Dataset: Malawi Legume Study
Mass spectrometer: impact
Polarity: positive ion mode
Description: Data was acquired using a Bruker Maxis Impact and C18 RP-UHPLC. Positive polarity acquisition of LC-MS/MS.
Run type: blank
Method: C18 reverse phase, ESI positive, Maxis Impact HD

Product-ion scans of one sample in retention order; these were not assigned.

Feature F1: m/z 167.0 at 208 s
85.0,"999"
86.7,"64"
103.0,"198"
121.0,"49"
121.0,"90"
126.0,"69"
126.0,"264"
139.0,"62"
141.1,"45"
144.0,"47"
144.0,"348"
145.0,"52"
147.1,"77"
149.0,"41"
153.0,"80"
154.5,"58"
155.0,"58"
157.0,"34"
162.0,"258"
167.1,"56"

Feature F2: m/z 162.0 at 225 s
88.5,"93"
97.5,"81"
98.5,"81"
109.0,"107"
110.0,"75"
116.5,"107"
123.1,"64"
125.1,"75"
128.0,"55"
128.1,"96"
129.0,"122"
134.0,"70"
137.0,"75"
139.6,"331"
140.0,"67"
140.5,"70"
140.6,"119"
141.0,"102"
144.0,"58"
148.5,"52"
148.6,"999"
149.0,"99"
149.1,"186"
151.0,"93"
151.1,"165"
159.1,"58"
160.0,"73"
162.1,"61"

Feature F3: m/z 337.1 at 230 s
149.0,"60"
191.0,"52"
199.0,"46"
235.4,"60"
240.6,"58"
248.1,"54"
251.9,"48"
267.1,"46"
280.2,"96"
285.1,"50"
288.0,"46"
293.2,"48"
295.4,"56"
299.0,"54"
303.4,"44"
309.5,"52"
314.5,"50"
315.0,"72"
317.0,"64"
321.5,"52"
330.9,"48"
332.2,"52"
334.0,"50"
336.8,"64"
337.0,"44"
337.1,"999"
337.2,"96"
337.2,"124"

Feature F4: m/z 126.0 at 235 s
85.0,"999"
103.0,"50"
107.1,"81"
111.0,"64"
113.5,"47"
121.0,"66"

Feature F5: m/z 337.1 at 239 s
107.1,"106"
190.0,"76"
206.9,"106"
212.0,"112"
215.1,"63"
218.9,"119"
230.0,"60"
235.0,"79"
237.9,"53"
243.1,"60"
245.0,"93"
252.4,"83"
256.9,"122"
256.9,"96"
258.9,"73"
259.1,"69"
263.5,"96"
263.9,"76"
275.1,"96"
288.9,"53"
290.1,"63"
300.0,"73"
302.9,"69"
317.9,"116"
319.2,"66"
330.9,"66"
331.2,"60"
337.1,"999"

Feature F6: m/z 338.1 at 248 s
121.4,"313"
136.9,"200"
153.0,"165"
173.0,"182"
207.0,"313"
250.9,"400"
258.0,"148"
271.1,"174"
279.1,"165"
279.9,"139"
289.2,"165"
292.9,"365"
295.9,"296"
299.1,"182"
308.3,"200"
309.0,"261"
311.9,"252"
313.5,"156"
314.1,"156"
318.2,"156"
320.3,"209"
321.4,"365"
322.0,"165"
331.2,"287"
335.4,"156"
336.2,"182"
338.1,"999"
338.2,"182"

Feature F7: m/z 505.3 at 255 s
84.1,"64"
136.0,"41"
175.0,"56"
199.0,"68"
208.9,"46"
227.1,"39"
228.9,"46"
239.9,"43"
242.9,"46"
266.1,"54"
283.9,"43"
303.2,"41"
314.8,"60"
359.0,"48"
364.0,"58"
394.9,"68"
395.0,"99"
406.1,"46"
438.9,"54"
439.0,"46"
445.6,"68"
462.7,"43"
470.0,"52"
475.9,"64"
484.3,"41"
503.3,"46"
505.1,"46"
505.3,"999"

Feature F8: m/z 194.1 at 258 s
117.0,"68"
135.0,"437"
154.0,"57"
158.2,"92"
162.0,"133"
163.0,"71"
170.1,"90"
171.0,"68"
172.9,"68"
174.0,"81"
177.8,"95"
190.6,"90"
194.1,"999"

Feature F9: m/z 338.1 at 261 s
80.9,"410"
85.0,"346"
117.0,"256"
194.9,"231"
218.0,"243"
221.1,"410"
222.0,"295"
242.0,"307"
247.5,"346"
254.9,"256"
255.1,"269"
259.9,"346"
264.9,"295"
288.9,"269"
289.2,"231"
291.4,"243"
296.9,"563"
299.6,"384"
305.5,"359"
313.2,"218"
314.5,"551"
315.9,"295"
325.5,"307"
330.9,"231"
331.2,"589"
335.2,"487"
338.0,"333"
338.1,"999"

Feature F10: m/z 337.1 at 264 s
77.0,"59"
178.9,"68"
203.0,"83"
217.9,"62"
228.9,"86"
237.0,"62"
252.9,"95"
256.0,"50"
272.5,"77"
277.1,"74"
282.4,"98"
292.9,"77"
295.2,"53"
302.5,"53"
303.5,"71"
304.5,"101"
306.4,"89"
307.0,"110"
309.9,"62"
312.9,"83"
326.9,"74"
332.0,"98"
332.2,"68"
336.9,"77"
337.0,"68"
337.1,"65"
337.1,"999"
337.2,"65"

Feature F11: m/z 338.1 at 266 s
132.9,"85"
163.1,"90"
209.2,"132"
216.9,"94"
221.0,"104"
236.4,"85"
249.0,"85"
265.1,"90"
285.2,"108"
288.0,"160"
291.1,"127"
292.0,"123"
292.9,"94"
293.0,"151"
294.9,"123"
299.1,"113"
299.5,"132"
304.4,"118"
306.9,"123"
310.2,"99"
310.9,"99"
316.9,"108"
318.9,"113"
319.2,"99"
325.0,"123"
326.0,"99"
338.1,"999"
338.2,"94"

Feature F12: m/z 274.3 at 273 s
87.0,"76"
88.1,"117"
100.0,"63"
104.1,"82"
166.0,"73"
166.4,"70"
191.0,"63"
220.9,"73"
226.9,"51"
229.0,"89"
230.0,"117"
230.9,"57"
232.9,"63"
235.0,"73"
238.0,"95"
238.7,"73"
239.4,"108"
244.9,"127"
245.0,"57"
251.1,"60"
252.0,"60"
254.2,"57"
254.9,"124"
256.3,"86"
274.2,"67"
274.3,"999"

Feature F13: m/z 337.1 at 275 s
85.0,"43"
109.0,"54"
139.1,"73"
175.0,"60"
180.9,"36"
183.2,"58"
197.0,"88"
254.9,"60"
255.0,"45"
256.0,"47"
260.1,"41"
261.0,"43"
278.6,"54"
279.9,"45"
296.9,"39"
299.1,"43"
305.1,"39"
305.9,"56"
312.5,"49"
313.2,"39"
314.7,"47"
314.9,"58"
318.1,"71"
326.0,"75"
326.9,"36"
337.1,"139"
337.1,"999"
337.2,"66"

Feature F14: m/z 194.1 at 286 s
107.0,"75"
135.0,"165"
135.1,"77"
136.1,"51"
137.0,"98"
149.0,"59"
152.0,"113"
153.0,"80"
161.0,"51"
163.0,"64"
170.1,"57"
170.3,"57"
171.5,"72"
173.0,"51"
176.0,"59"
177.1,"44"
180.0,"57"
183.1,"75"
194.1,"98"
194.1,"999"

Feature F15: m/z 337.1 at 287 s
149.0,"91"
176.0,"82"
177.8,"49"
209.1,"63"
215.0,"42"
228.9,"77"
232.9,"84"
235.0,"44"
240.5,"75"
249.1,"59"
266.1,"54"
266.9,"40"
272.9,"72"
273.0,"51"
273.9,"54"
276.9,"63"
288.9,"77"
312.1,"59"
312.4,"59"
312.9,"54"
315.1,"42"
320.1,"44"
327.4,"63"
331.2,"89"
335.0,"63"
335.1,"44"
335.2,"110"
337.1,"999"

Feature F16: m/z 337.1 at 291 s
145.0,"115"
155.0,"61"
215.8,"49"
227.7,"46"
238.9,"55"
243.0,"61"
248.1,"107"
255.0,"78"
257.4,"92"
259.0,"107"
259.9,"69"
265.0,"52"
265.1,"52"
284.0,"49"
286.1,"95"
291.1,"69"
292.0,"95"
294.0,"81"
303.5,"78"
304.1,"98"
305.0,"113"
327.0,"64"
331.2,"49"
337.1,"999"
337.2,"46"
337.3,"64"

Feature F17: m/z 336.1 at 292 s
98.6,"379"
99.0,"273"
100.0,"242"
123.0,"231"
139.0,"273"
163.0,"452"
189.0,"221"
247.0,"284"
251.1,"273"
257.4,"315"
258.9,"294"
268.1,"273"
269.9,"252"
270.9,"242"
278.1,"326"
280.9,"337"
295.1,"242"
296.9,"305"
297.1,"410"
297.5,"368"
301.4,"273"
312.5,"252"
318.9,"252"
323.5,"221"
327.6,"337"
328.9,"221"
331.1,"252"
336.1,"999"

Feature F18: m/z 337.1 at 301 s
111.1,"58"
130.0,"50"
149.1,"56"
175.1,"62"
218.2,"39"
224.9,"52"
235.0,"33"
239.5,"46"
246.9,"39"
265.1,"64"
274.9,"39"
283.5,"72"
283.9,"50"
287.0,"48"
289.1,"43"
293.0,"56"
293.5,"46"
294.1,"33"
304.1,"58"
330.9,"33"
331.2,"93"
332.9,"41"
333.2,"41"
337.1,"999"
337.2,"101"
337.2,"50"
337.4,"50"

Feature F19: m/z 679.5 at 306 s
152.9,"46"
157.8,"62"
170.0,"50"
176.9,"45"
187.7,"56"
198.9,"52"
205.0,"56"
228.0,"50"
230.9,"68"
253.0,"54"
267.0,"54"
268.9,"62"
288.0,"45"
371.5,"74"
438.4,"72"
486.6,"68"
520.5,"50"
559.0,"50"
560.5,"64"
565.0,"50"
603.0,"58"
607.8,"60"
621.5,"50"
632.0,"48"
647.7,"62"
677.5,"50"
679.1,"50"
679.5,"999"

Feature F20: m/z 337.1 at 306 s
142.0,"46"
170.9,"44"
177.9,"61"
198.9,"56"
204.9,"73"
213.0,"90"
213.1,"68"
215.0,"39"
218.7,"82"
235.1,"41"
258.9,"41"
286.8,"44"
289.6,"73"
297.0,"41"
302.9,"39"
315.4,"124"
323.5,"61"
335.2,"44"
336.9,"82"
337.0,"112"
337.1,"999"
337.2,"75"

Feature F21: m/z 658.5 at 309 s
115.1,"196"
116.1,"103"
117.1,"999"
127.0,"114"
158.1,"121"
175.1,"307"
176.1,"121"
209.1,"93"
230.8,"103"
233.2,"307"
234.2,"183"
240.9,"90"
267.1,"96"
291.2,"307"
293.2,"134"
368.3,"96"
407.3,"138"
484.4,"110"
491.9,"93"
512.9,"93"
525.7,"100"
552.8,"103"
572.9,"93"
593.0,"110"
598.0,"93"
616.9,"93"
618.5,"93"
641.7,"93"

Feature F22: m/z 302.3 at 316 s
88.0,"73"
106.1,"146"
136.1,"58"
139.0,"79"
165.6,"61"
205.0,"61"
213.1,"55"
216.0,"58"
217.4,"93"
239.1,"76"
246.5,"169"
250.9,"76"
251.2,"88"
254.9,"79"
259.9,"96"
266.2,"99"
270.6,"88"
279.9,"64"
284.3,"82"
285.2,"50"
290.8,"82"
302.3,"58"
302.3,"999"

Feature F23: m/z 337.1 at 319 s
141.0,"71"
158.9,"56"
172.9,"73"
195.0,"39"
211.1,"95"
230.9,"66"
230.9,"71"
245.0,"76"
249.9,"73"
273.0,"42"
278.6,"73"
299.3,"61"
302.0,"42"
307.9,"51"
312.9,"61"
313.4,"69"
316.9,"47"
316.9,"71"
317.0,"44"
318.5,"64"
321.2,"54"
321.2,"44"
330.9,"59"
332.0,"110"
335.3,"49"
337.1,"999"
337.2,"44"
337.2,"223"

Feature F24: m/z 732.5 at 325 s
184.1,"999"
238.0,"344"
268.9,"410"
303.9,"377"
313.5,"459"
328.0,"344"
349.0,"393"
357.0,"377"
406.0,"475"
428.8,"344"
429.2,"475"
437.4,"360"
445.1,"344"
448.0,"590"
499.9,"475"
555.0,"442"
558.5,"459"
561.4,"360"
567.0,"344"
573.3,"344"
588.5,"377"
617.1,"344"
622.0,"459"
649.0,"344"
679.0,"377"
679.9,"377"
683.0,"344"
732.5,"639"

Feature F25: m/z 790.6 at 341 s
80.9,"462"
159.5,"500"
184.1,"389"
228.9,"426"
335.1,"481"
357.6,"666"
367.9,"426"
443.6,"574"
484.7,"647"
564.0,"592"
570.3,"518"
645.0,"444"
709.0,"537"
710.3,"592"
716.7,"592"
723.1,"500"
723.5,"426"
727.1,"555"
728.0,"518"
745.6,"462"
751.1,"999"
783.1,"407"
787.7,"555"
788.3,"574"
788.6,"703"
790.6,"574"
790.6,"444"
791.0,"518"

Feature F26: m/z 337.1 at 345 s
80.9,"57"
83.1,"81"
124.1,"78"
126.0,"60"
137.1,"63"
164.0,"57"
173.0,"69"
186.9,"63"
195.0,"60"
206.0,"66"
207.9,"63"
233.5,"69"
243.0,"48"
277.9,"57"
292.2,"128"
311.0,"83"
335.0,"48"
335.3,"66"
337.1,"999"
337.2,"89"

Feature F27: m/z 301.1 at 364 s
105.1,"104"
110.1,"101"
120.0,"101"
179.2,"69"
221.0,"85"
235.1,"57"
239.9,"79"
241.1,"82"
242.3,"72"
245.1,"57"
250.4,"110"
252.5,"72"
255.0,"50"
260.6,"79"
266.9,"79"
267.9,"66"
269.6,"85"
295.5,"82"
299.3,"75"
301.0,"66"
301.1,"60"
301.1,"999"
301.2,"66"

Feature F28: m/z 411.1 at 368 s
184.1,"47"
193.0,"87"
193.2,"52"
242.3,"95"
288.9,"70"
290.7,"105"
339.2,"47"
345.2,"60"
355.0,"57"
362.9,"87"
367.1,"52"
367.6,"77"
368.5,"67"
370.3,"50"
371.3,"67"
373.2,"55"
373.2,"60"
374.5,"65"
374.9,"47"
379.0,"97"
381.0,"57"
386.0,"55"
393.1,"52"
394.9,"85"
409.2,"50"
409.3,"62"
411.0,"140"
411.1,"999"

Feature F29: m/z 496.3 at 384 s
81.0,"60"
82.9,"90"
85.1,"74"
91.0,"88"
148.1,"77"
173.0,"88"
209.1,"57"
242.2,"63"
247.0,"71"
252.6,"104"
256.9,"57"
312.7,"57"
313.3,"137"
315.0,"63"
372.6,"88"
375.2,"79"
410.0,"60"
411.0,"126"
413.1,"120"
419.0,"60"
455.8,"88"
456.3,"77"
473.5,"63"
475.4,"63"
493.9,"82"
494.3,"63"
496.1,"90"
496.3,"999"

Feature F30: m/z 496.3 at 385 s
88.0,"51"
89.1,"60"
100.0,"65"
117.1,"60"
133.0,"53"
135.1,"72"
141.0,"68"
163.1,"55"
175.1,"68"
202.6,"55"
203.1,"60"
222.9,"63"
264.0,"55"
294.0,"51"
306.5,"53"
313.3,"338"
319.0,"51"
346.9,"77"
363.0,"53"
393.2,"104"
415.3,"58"
425.8,"65"
432.2,"92"
463.6,"63"
493.3,"63"
493.3,"87"
496.2,"65"
496.3,"999"

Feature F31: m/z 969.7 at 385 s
137.0,"57"
140.0,"52"
213.1,"110"
225.1,"82"
234.2,"77"
273.1,"77"
292.9,"66"
363.3,"88"
364.9,"57"
371.1,"71"
460.8,"49"
505.0,"66"
530.1,"49"
544.8,"85"
608.3,"71"
673.0,"79"
702.1,"82"
764.4,"85"
819.0,"57"
834.0,"66"
881.1,"68"
896.8,"49"
924.9,"74"
925.0,"68"
925.5,"63"
948.1,"55"
953.0,"52"
969.7,"999"

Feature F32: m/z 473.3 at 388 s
75.2,"76"
117.1,"92"
133.1,"72"
135.4,"122"
137.0,"108"
137.1,"79"
157.0,"66"
167.1,"85"
175.1,"105"
195.0,"76"
221.1,"66"
250.7,"82"
258.0,"69"
278.0,"125"
280.1,"76"
348.1,"69"
394.3,"66"
399.1,"99"
409.8,"72"
415.7,"92"
428.9,"108"
446.5,"76"
450.6,"92"
465.2,"108"
470.8,"76"
471.3,"89"
473.3,"148"
473.3,"999"

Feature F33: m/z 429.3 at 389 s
120.0,"84"
144.0,"64"
146.0,"97"
157.0,"56"
175.0,"69"
196.0,"46"
203.1,"61"
252.6,"66"
273.0,"51"
289.1,"48"
296.1,"48"
299.1,"89"
317.2,"51"
330.9,"56"
334.2,"87"
373.3,"51"
380.0,"76"
387.0,"59"
401.1,"59"
429.2,"48"
429.3,"107"
429.3,"999"

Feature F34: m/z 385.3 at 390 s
99.0,"44"
136.9,"44"
162.4,"62"
213.1,"47"
223.9,"67"
260.1,"78"
285.1,"67"
287.1,"83"
287.1,"62"
290.1,"49"
313.1,"54"
321.1,"75"
324.3,"140"
324.9,"67"
343.4,"80"
344.0,"67"
344.1,"62"
351.0,"70"
358.5,"73"
383.3,"114"
385.1,"60"
385.3,"999"

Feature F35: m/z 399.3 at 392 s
82.9,"50"
116.0,"76"
116.1,"50"
135.0,"57"
170.0,"66"
171.0,"61"
193.1,"50"
215.0,"57"
246.9,"50"
275.1,"76"
281.9,"52"
284.9,"54"
298.6,"59"
337.0,"66"
339.9,"57"
340.2,"68"
347.6,"80"
353.2,"61"
357.0,"66"
374.2,"73"
378.0,"50"
379.0,"50"
397.2,"50"
399.2,"59"
399.2,"50"
399.3,"999"

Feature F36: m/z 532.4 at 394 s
114.0,"82"
121.0,"102"
140.0,"125"
151.1,"74"
199.0,"74"
228.9,"125"
262.0,"106"
290.9,"208"
293.7,"94"
344.2,"98"
357.6,"110"
361.0,"90"
387.0,"82"
395.0,"157"
422.8,"94"
429.8,"82"
462.1,"165"
485.1,"82"
486.1,"82"
490.0,"102"
490.3,"110"
495.0,"110"
496.3,"82"
529.2,"157"
532.3,"137"
532.3,"102"
532.3,"129"
532.4,"999"

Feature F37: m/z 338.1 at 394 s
74.9,"500"
109.1,"437"
148.9,"479"
156.0,"520"
170.1,"375"
174.9,"333"
187.1,"583"
207.6,"562"
213.1,"583"
223.1,"520"
230.0,"520"
231.0,"500"
245.1,"416"
273.0,"479"
280.9,"708"
292.8,"437"
298.0,"375"
301.6,"770"
328.6,"479"
330.0,"520"
338.0,"416"
338.1,"999"

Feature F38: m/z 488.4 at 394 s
99.1,"96"
100.0,"169"
132.1,"169"
170.4,"113"
173.0,"141"
226.8,"124"
237.2,"141"
275.1,"102"
277.1,"96"
313.3,"119"
342.3,"226"
356.2,"102"
360.8,"119"
368.3,"90"
404.0,"135"
407.1,"164"
407.6,"130"
430.2,"113"
434.0,"141"
439.2,"147"
446.1,"124"
447.8,"107"
464.0,"102"
488.3,"130"
488.4,"999"

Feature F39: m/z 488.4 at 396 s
119.0,"266"
136.9,"150"
187.0,"150"
215.6,"133"
244.9,"192"
266.0,"183"
307.1,"350"
313.3,"416"
314.2,"192"
314.3,"142"
343.2,"183"
354.1,"192"
375.9,"175"
376.4,"183"
386.2,"142"
412.0,"192"
428.0,"183"
438.1,"167"
438.2,"200"
443.2,"142"
451.1,"192"
451.1,"142"
460.2,"291"
468.8,"142"
485.4,"325"
488.4,"999"

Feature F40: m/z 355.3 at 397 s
75.0,"52"
77.0,"31"
83.0,"31"
83.1,"42"
99.1,"42"
127.0,"39"
135.1,"45"
147.1,"32"
184.1,"44"
204.0,"36"
217.2,"36"
260.0,"34"
264.3,"31"
273.2,"42"
291.0,"47"
305.0,"44"
311.1,"34"
312.1,"47"
313.3,"47"
315.0,"39"
315.0,"44"
325.3,"42"
331.3,"53"
332.3,"73"
339.3,"42"
353.3,"50"
355.3,"999"
355.3,"42"

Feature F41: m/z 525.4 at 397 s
80.9,"71"
88.0,"127"
137.1,"77"
142.0,"103"
167.1,"97"
186.1,"77"
199.2,"59"
227.0,"71"
267.2,"74"
282.1,"74"
295.2,"71"
323.0,"80"
337.3,"68"
341.0,"82"
341.3,"480"
342.3,"136"
354.3,"88"
354.6,"68"
357.9,"94"
360.9,"62"
421.3,"307"
425.0,"77"
429.3,"74"
485.1,"74"
508.3,"65"
525.4,"999"
525.7,"71"
525.7,"71"

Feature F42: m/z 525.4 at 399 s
106.0,"62"
133.0,"52"
161.0,"42"
195.0,"46"
214.1,"63"
244.2,"47"
331.2,"41"
339.3,"37"
341.2,"39"
341.3,"355"
342.3,"148"
354.3,"85"
355.3,"44"
407.2,"42"
421.3,"213"
430.0,"42"
439.0,"41"
459.2,"42"
461.0,"50"
463.9,"39"
479.3,"52"
508.3,"94"
509.3,"46"
509.4,"111"
522.3,"44"
523.3,"39"
523.3,"37"
525.4,"999"

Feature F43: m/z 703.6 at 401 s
86.1,"68"
125.0,"118"
184.1,"999"
185.1,"149"
223.0,"71"
228.2,"42"
239.0,"76"
302.0,"73"
328.0,"47"
340.3,"50"
371.3,"50"
387.3,"45"
390.6,"50"
507.7,"52"
548.1,"85"
563.4,"61"
563.5,"42"
566.5,"42"
566.6,"52"
573.0,"59"
573.1,"54"
649.9,"42"
656.4,"42"
658.5,"54"
659.6,"66"
663.9,"50"
679.5,"50"
703.6,"229"

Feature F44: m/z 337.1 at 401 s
116.0,"74"
169.2,"57"
207.2,"77"
225.0,"70"
260.9,"121"
273.0,"54"
278.9,"60"
310.9,"67"
335.2,"54"
337.0,"57"
337.1,"999"

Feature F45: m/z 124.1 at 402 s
108.0,"98"
124.0,"95"
124.1,"999"

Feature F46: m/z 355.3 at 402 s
75.0,"84"
85.1,"68"
105.0,"48"
150.9,"39"
184.1,"88"
212.2,"91"
237.1,"61"
239.2,"41"
276.1,"45"
287.9,"45"
303.2,"36"
313.3,"95"
315.3,"45"
316.2,"48"
331.3,"181"
332.3,"41"
338.4,"52"
355.2,"41"
355.2,"48"
355.2,"75"
355.3,"999"
355.4,"48"

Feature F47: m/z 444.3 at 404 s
114.0,"190"
161.0,"182"
175.1,"153"
203.0,"168"
285.1,"160"
307.0,"138"
313.2,"233"
314.9,"131"
320.0,"219"
321.0,"160"
381.9,"160"
386.8,"117"
405.3,"138"
425.8,"160"
441.3,"153"
444.3,"999"

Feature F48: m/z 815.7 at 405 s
125.0,"64"
133.0,"43"
158.0,"73"
182.1,"43"
184.1,"999"
185.1,"57"
291.0,"59"
303.0,"43"
337.0,"91"
387.9,"59"
418.8,"43"
423.1,"46"
498.0,"46"
500.2,"41"
552.5,"98"
553.5,"48"
554.5,"132"
560.5,"48"
565.1,"46"
639.4,"52"
692.3,"41"
696.0,"41"
716.1,"46"
749.8,"46"
812.7,"116"
812.9,"55"
813.7,"353"
815.7,"98"

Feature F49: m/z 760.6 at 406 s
138.1,"54"
162.0,"52"
184.1,"999"
204.1,"57"
244.1,"42"
275.0,"59"
324.1,"47"
337.0,"73"
359.3,"45"
361.9,"52"
391.2,"90"
445.2,"47"
490.9,"47"
519.3,"68"
534.9,"47"
561.1,"45"
584.3,"76"
601.4,"47"
642.2,"52"
676.8,"64"
704.0,"59"
715.0,"57"
718.5,"78"
741.5,"52"
747.0,"57"
758.6,"50"
760.5,"57"
760.6,"104"

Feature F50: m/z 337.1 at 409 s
83.0,"77"
137.0,"52"
145.0,"58"
212.9,"58"
227.1,"77"
248.9,"49"
273.1,"113"
298.2,"55"
301.3,"89"
308.9,"74"
315.6,"74"
337.1,"61"
337.1,"999"
337.3,"61"

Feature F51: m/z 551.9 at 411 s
83.1,"588"
88.0,"852"
100.0,"588"
117.1,"881"
118.1,"705"
124.1,"705"
138.9,"529"
174.9,"559"
190.0,"500"
220.9,"646"
236.9,"470"
260.9,"617"
298.4,"881"
332.9,"500"
333.0,"764"
349.3,"705"
393.0,"617"
413.8,"999"
488.2,"911"
489.8,"500"
490.3,"529"
496.9,"559"
509.3,"676"
511.1,"470"
527.0,"646"
527.2,"500"
529.9,"559"
544.8,"676"
